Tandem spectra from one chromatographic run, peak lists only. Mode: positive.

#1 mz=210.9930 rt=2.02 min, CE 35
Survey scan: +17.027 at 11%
41.0385:34 43.0177:100 55.0540:87 57.0697:33 67.0540:100 69.0696:35 70.0649:33 81.0695:72 82.8802:30 85.9452:51 86.9454:45 95.0852:93 145.9667:47 164.9763:28

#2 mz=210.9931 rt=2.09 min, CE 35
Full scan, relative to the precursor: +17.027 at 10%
41.0385:43 43.0176:100 55.0540:78 67.0539:99 69.0695:59 81.0695:83 85.9452:44 86.9455:43 91.0538:49 93.0693:39 95.0851:95 109.1008:34 200.9156:32

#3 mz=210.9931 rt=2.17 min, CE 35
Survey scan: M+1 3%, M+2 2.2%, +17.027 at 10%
43.0176:100 44.9618:27 55.0539:90 57.0333:25 67.0540:70 74.9204:26 81.0442:31 81.0695:67 86.9453:45 91.0539:33 95.0852:81 109.1010:39 147.9565:26 154.1123:31 165.8981:26

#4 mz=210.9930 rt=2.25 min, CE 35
41.0385:31 43.0177:91 55.0540:63 57.0334:27 67.0540:87 69.0695:56 81.0441:37 81.0695:89 82.9282:26 85.9452:50 86.9453:57 91.0541:41 93.0696:41 95.0851:100 109.1009:58 151.8517:27 170.0705:49

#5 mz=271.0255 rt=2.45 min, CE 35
85.9450:4 126.9716:7 127.9555:29 144.9821:100 145.9661:35 162.9926:24 163.9765:8 169.9770:8 186.0091:5 187.9769:7 187.9878:46 205.9870:6 205.9984:13 211.0039:4 229.9986:9 248.0088:7

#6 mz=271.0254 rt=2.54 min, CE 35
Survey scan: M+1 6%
66.9506:5 84.9611:5 85.9450:6 126.9715:8 127.9555:29 144.9821:100 145.9661:28 162.9926:27 163.9766:8 168.9821:5 169.9771:6 186.0085:4 187.9768:9 187.9879:46 205.9873:8 205.9984:12 229.9984:8 248.0090:9

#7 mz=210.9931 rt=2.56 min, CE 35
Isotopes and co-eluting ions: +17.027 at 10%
41.0385:46 41.9395:28 43.0176:89 43.0290:28 55.0539:99 67.0539:99 69.0696:53 79.0540:35 81.0445:51 81.0696:100 83.0852:58 93.0695:47 95.0853:73 109.1011:37 193.1328:37

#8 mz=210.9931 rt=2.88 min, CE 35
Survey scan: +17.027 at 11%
43.0176:100 48.9924:26 55.0540:92 63.9786:31 67.0540:78 69.0697:43 81.0446:45 81.0696:70 85.9453:41 86.9452:42 93.0695:34 95.0603:33 95.0852:100 96.0254:27 122.0708:35 201.8239:31

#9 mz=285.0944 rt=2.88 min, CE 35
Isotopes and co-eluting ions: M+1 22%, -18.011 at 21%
122.0592:10 229.0320:14 240.8956:10 241.0676:13 243.1133:20 253.0674:28 257.0622:31 267.0829:15 268.0907:37 285.0938:100

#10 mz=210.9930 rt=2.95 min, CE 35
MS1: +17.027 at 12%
43.0177:61 55.0540:66 60.0332:31 67.0539:40 69.0697:48 81.0444:76 81.0695:100 83.0491:28 85.9452:30 86.9452:54 91.0540:31 93.0696:36 95.0850:83 96.8935:26 101.0917:29 104.9560:32 164.9767:32

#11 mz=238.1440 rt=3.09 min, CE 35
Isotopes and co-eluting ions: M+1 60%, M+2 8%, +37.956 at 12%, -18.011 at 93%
44.0493:13 49.0425:4 62.0598:19 70.0648:17 70.9577:6 72.0441:12 84.0805:8 91.0539:6 102.0910:59 109.0643:19 110.0961:5 111.9840:7 111.9902:4 121.0644:49 124.9554:5 132.9579:10 149.0957:100 155.9740:10 175.0987:9 205.1097:6 220.1327:24 238.1438:8

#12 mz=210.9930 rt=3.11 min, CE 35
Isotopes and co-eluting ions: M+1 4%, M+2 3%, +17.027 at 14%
42.0469:38 43.0177:95 48.9960:31 55.0176:30 55.0540:100 62.9075:31 67.0542:84 81.0697:74 88.0372:34 93.0697:45 95.0853:54 100.0728:30 109.1009:44 142.9653:39 161.1495:33 185.8017:36

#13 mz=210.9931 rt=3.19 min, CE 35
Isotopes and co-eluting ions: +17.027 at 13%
43.0177:81 51.8967:32 55.0541:100 67.0540:92 69.0696:57 81.0441:57 81.0698:61 90.0603:31 95.0852:94 101.0978:35 103.1064:37 170.0351:51

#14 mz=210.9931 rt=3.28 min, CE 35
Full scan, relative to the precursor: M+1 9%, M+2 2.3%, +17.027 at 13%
41.0636:38 43.0177:100 43.9595:55 55.0540:93 62.0848:42 64.0875:46 69.0697:71 81.0696:100 95.0851:69 109.1006:44 121.9455:50 145.9312:42 155.0058:49 196.8997:48

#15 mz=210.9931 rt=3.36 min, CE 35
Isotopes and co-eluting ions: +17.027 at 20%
43.0178:66 55.0541:88 67.0539:100 81.0695:72 93.0700:37 95.0851:67 157.1722:35 208.2318:32

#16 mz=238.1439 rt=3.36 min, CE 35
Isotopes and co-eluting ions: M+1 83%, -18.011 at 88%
44.0493:16 45.0334:5 58.0649:5 62.0598:11 70.0648:14 70.9577:8 72.0441:16 84.0802:6 86.9982:5 87.0438:8 91.0542:5 102.0910:60 109.0643:15 121.0644:38 132.9578:10 149.0957:100 174.0909:8 175.0988:7 177.0911:6 220.1327:17 223.9003:5 238.1429:10

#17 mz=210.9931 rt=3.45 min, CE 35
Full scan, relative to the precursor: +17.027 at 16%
43.0176:100 55.0540:97 59.0602:87 71.9123:65 95.0852:79 134.0743:83

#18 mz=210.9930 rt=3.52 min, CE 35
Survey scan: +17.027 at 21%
43.0177:79 55.0540:73 67.0540:49 81.0696:100 91.0539:36 95.0852:53 153.1488:43

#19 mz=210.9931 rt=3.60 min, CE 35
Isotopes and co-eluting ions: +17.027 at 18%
43.0177:99 55.0540:85 59.0602:52 67.0541:57 81.0696:100 95.0851:62 98.1185:38 147.1204:39 150.1180:41 151.1223:44

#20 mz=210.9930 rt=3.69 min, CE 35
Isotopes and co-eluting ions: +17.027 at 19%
43.0177:56 55.0539:100 67.0539:42 69.0697:45 81.0695:100 95.0851:56

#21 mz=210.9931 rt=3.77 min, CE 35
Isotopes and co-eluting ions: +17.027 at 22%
43.0176:100 55.0540:99 57.0696:46 67.0541:61 81.0695:68 85.9452:48 95.0854:93 105.0693:51 151.1226:57

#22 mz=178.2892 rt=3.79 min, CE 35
58.0649:69 79.1004:35 91.0539:100 118.8486:32

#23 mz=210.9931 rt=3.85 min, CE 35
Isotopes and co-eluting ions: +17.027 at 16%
43.0177:100 55.0540:99 67.0540:88 69.0696:50 81.0446:48 81.0696:69 82.0524:44 95.0853:92 146.0499:45 151.1224:59 152.8885:48

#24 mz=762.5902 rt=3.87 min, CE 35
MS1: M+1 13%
86.0961:13 124.9995:8 184.0732:100 185.0765:23 186.0775:12 762.5927:5

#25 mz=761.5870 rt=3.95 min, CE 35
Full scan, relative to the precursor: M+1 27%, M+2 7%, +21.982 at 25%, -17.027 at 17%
86.0963:11 124.9997:8 184.0733:100 185.0765:14 761.5866:5

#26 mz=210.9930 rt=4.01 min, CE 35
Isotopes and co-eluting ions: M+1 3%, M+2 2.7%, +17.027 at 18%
43.0177:73 43.9915:34 55.0540:81 57.9688:34 61.9126:37 62.9697:34 67.0539:90 69.0696:51 81.0444:35 81.0695:100 91.0542:34 95.0853:74 151.1228:44 192.2374:37

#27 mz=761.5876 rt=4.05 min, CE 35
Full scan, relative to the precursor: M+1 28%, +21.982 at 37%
86.0963:12 124.9996:7 184.0732:100 185.0765:14 761.5864:5

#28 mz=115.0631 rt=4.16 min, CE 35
43.0289:7 44.0493:100 45.0463:12 45.0526:84 115.0629:6

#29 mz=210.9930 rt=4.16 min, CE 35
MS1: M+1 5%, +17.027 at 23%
43.0177:69 48.9778:39 55.0440:36 55.0540:72 67.0540:47 72.8839:39 81.0443:31 81.0695:100 87.9891:39 95.0854:62 109.1007:45 195.9585:36

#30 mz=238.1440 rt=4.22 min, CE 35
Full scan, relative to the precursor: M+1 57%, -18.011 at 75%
44.0493:18 45.0333:6 54.8975:5 62.0597:15 70.0648:10 70.9576:8 72.0442:10 84.0807:6 87.0435:6 91.0539:9 102.0909:61 109.0642:15 112.0750:5 121.0644:49 132.9579:9 149.0956:100 155.9739:6 175.0987:14 220.1327:22 238.1432:12

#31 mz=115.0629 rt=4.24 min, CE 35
43.0289:10 44.0493:100 45.0463:12 45.0526:80 115.0627:7

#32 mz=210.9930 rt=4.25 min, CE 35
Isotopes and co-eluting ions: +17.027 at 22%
43.0176:95 55.0541:95 67.0541:92 81.0695:100 86.9452:52 88.0468:52 95.0852:100 135.8892:51 151.1223:73 159.1931:56

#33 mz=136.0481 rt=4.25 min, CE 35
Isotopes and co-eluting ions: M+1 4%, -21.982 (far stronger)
91.0538:100 136.0478:66

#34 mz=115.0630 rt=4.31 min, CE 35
43.0289:9 44.0493:100 45.0463:14 45.0526:77 115.0628:6

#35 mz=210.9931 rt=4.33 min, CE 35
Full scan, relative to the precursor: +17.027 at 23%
43.0177:43 48.0265:36 55.0541:41 56.0119:36 67.0540:100 81.0444:70 81.0696:54 92.8759:39 92.9909:45 95.0851:49 97.0643:44 107.9982:37 108.1102:39 128.1637:41 137.8663:38 174.7866:42

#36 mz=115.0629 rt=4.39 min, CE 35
43.0289:9 44.0493:100 45.0463:11 45.0526:78 115.0628:9

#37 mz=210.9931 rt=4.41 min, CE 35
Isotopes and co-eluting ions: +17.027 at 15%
41.0499:45 43.0177:100 49.9623:48 55.0025:46 55.0540:98 67.0541:59 81.0696:93 93.0692:54 95.0855:62 134.8357:47 146.0070:48 151.1221:53 166.8756:61 176.9085:59

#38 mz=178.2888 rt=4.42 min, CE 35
57.0676:28 91.0538:100 113.1049:24 120.0805:36

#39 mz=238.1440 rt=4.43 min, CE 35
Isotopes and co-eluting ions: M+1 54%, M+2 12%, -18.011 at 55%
43.0178:5 44.0493:15 45.0334:4 62.0597:15 70.0648:13 70.9576:6 72.0442:11 73.0282:5 84.0804:11 87.0438:6 102.0910:60 109.0643:13 111.9838:6 121.0644:49 132.9580:9 149.0956:100 155.9736:14 159.1023:5 160.0750:7 175.0984:14 220.1327:22 238.1438:11

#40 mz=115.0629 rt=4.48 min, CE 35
43.0289:10 44.0493:100 45.0463:14 45.0526:73 115.0628:9

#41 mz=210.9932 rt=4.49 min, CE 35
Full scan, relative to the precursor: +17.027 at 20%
43.0176:93 45.9671:54 55.0540:90 63.9029:51 67.0540:85 79.0541:60 85.8857:52 95.0852:100 168.1598:55 193.1327:59

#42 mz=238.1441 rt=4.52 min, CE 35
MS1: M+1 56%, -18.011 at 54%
44.0493:12 50.9058:5 62.0598:14 70.0649:12 70.9576:7 72.0441:13 84.0806:5 87.0438:8 102.0910:49 109.0644:15 110.0964:4 111.9842:8 121.0643:45 125.1069:7 127.1198:4 132.9579:7 137.9232:4 149.0957:100 171.8643:5 175.0988:9 220.1130:5 220.1330:16

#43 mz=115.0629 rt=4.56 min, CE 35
43.0289:9 44.0493:100 45.0463:12 45.0526:74 115.0629:10

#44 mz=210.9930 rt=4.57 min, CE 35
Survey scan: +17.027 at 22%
43.0177:87 55.0540:93 59.0490:51 67.0539:100 69.0695:59 70.0650:74 81.0695:76 95.0852:63 97.1089:44 151.1225:62 190.8011:48

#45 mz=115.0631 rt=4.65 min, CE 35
43.0289:8 44.0493:100 45.0463:14 45.0526:65 74.0963:4 115.0628:8

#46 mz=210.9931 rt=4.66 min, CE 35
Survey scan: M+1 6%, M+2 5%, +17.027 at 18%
41.0383:35 43.0177:100 44.9354:35 53.9094:35 55.0541:73 57.0786:35 67.0540:95 81.0697:74 86.9452:49 95.0853:63 175.9646:32 193.1328:57

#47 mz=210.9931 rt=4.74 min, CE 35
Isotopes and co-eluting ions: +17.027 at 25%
41.0385:50 43.0177:100 49.0680:47 55.0541:39 57.0662:52 60.0798:46 67.0539:83 70.0648:48 81.0695:94 93.0695:48 95.0853:89 109.1013:45 134.9721:46 145.1507:40

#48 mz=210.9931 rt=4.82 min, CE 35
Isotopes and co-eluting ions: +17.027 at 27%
43.0177:100 43.9773:40 51.0785:43 55.0540:87 59.0601:62 65.8998:45 67.0540:73 69.0696:69 81.0696:93 85.9450:59 95.0852:88 129.8308:43 134.9719:50 181.9208:46

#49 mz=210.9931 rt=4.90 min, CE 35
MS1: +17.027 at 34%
43.0177:42 55.0540:65 59.0601:36 67.0540:82 70.0649:50 78.0025:34 79.9851:41 81.0696:100 95.0852:72 106.0860:40 109.1008:41 180.1606:34

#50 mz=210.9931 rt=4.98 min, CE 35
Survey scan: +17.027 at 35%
43.0177:95 49.0682:43 55.0540:70 67.0540:88 81.0697:100 82.0523:47 95.0851:86 97.0643:43

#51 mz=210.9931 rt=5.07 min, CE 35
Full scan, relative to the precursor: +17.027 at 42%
43.0177:65 47.9341:37 55.0540:59 67.0539:100 81.0697:59 95.0854:42 116.9605:38 193.1335:48

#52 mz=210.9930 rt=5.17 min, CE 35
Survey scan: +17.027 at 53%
42.9663:53 43.0176:100 44.0654:44 47.0527:45 49.0032:51 52.9106:46 55.0540:49 72.0979:50 95.0850:74 109.0760:58 126.1295:62 131.9838:51 151.1229:94

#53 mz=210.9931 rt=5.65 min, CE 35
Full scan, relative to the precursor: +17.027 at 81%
59.0602:66 81.0445:79 90.9823:92 134.9719:88 151.1227:85 174.8965:56 190.0508:66 193.1329:100

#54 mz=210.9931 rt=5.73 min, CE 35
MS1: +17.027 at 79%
49.9318:57 59.0601:70 91.9649:61 134.9721:91 144.0186:59 151.1224:99 193.1333:100 201.9848:63 207.1266:60

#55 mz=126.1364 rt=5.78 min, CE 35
41.0384:48 62.0886:76 83.0602:43 108.0441:46 109.0756:100

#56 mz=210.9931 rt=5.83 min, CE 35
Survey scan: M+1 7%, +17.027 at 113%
43.0176:37 59.0601:48 67.0616:33 95.0852:42 107.1311:41 108.9094:34 134.9722:41 151.1226:100

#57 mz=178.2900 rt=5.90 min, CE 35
52.0508:56 72.9205:51 79.9553:57 80.9903:51 91.0540:100 119.8626:49

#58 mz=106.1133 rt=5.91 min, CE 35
46.3550:40 60.0806:100 66.9932:39 68.5033:52 94.5747:42

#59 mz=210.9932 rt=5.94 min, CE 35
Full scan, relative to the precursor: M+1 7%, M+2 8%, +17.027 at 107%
43.0177:65 49.0310:63 67.0539:59 73.9937:52 151.1231:100 193.1331:69

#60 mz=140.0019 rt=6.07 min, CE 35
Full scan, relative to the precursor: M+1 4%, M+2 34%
70.0650:70 83.0601:67 98.9840:100 127.1593:65

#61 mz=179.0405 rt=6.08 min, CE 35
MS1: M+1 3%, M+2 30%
48.9174:34 48.9301:35 73.0281:100 80.0102:38 126.9000:38

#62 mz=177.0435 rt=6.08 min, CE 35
45.0333:75 69.9420:33 73.9379:38 134.0957:100

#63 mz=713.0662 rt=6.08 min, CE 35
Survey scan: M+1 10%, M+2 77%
71.0367:14 73.0338:6 88.0632:9 177.0431:94 179.0401:100 181.0371:20 232.0433:6 283.0494:36 285.0464:88 287.0436:49 289.0404:5 336.0527:8 338.0495:32 339.0482:7 340.0465:23

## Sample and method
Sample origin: Homo sapiens
Mass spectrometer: Thermo Orbitrap Fusion Lumos Tribrid
Sample: treatment: CD19 CAR T cell therapy; time: day 28 after CAR T infusion; clinical group: leukemia, short-term responder to CD19 CAR T therapy; method: HILIC positive; material: bone marrow serum; sample source: Bone marrow serum
Study: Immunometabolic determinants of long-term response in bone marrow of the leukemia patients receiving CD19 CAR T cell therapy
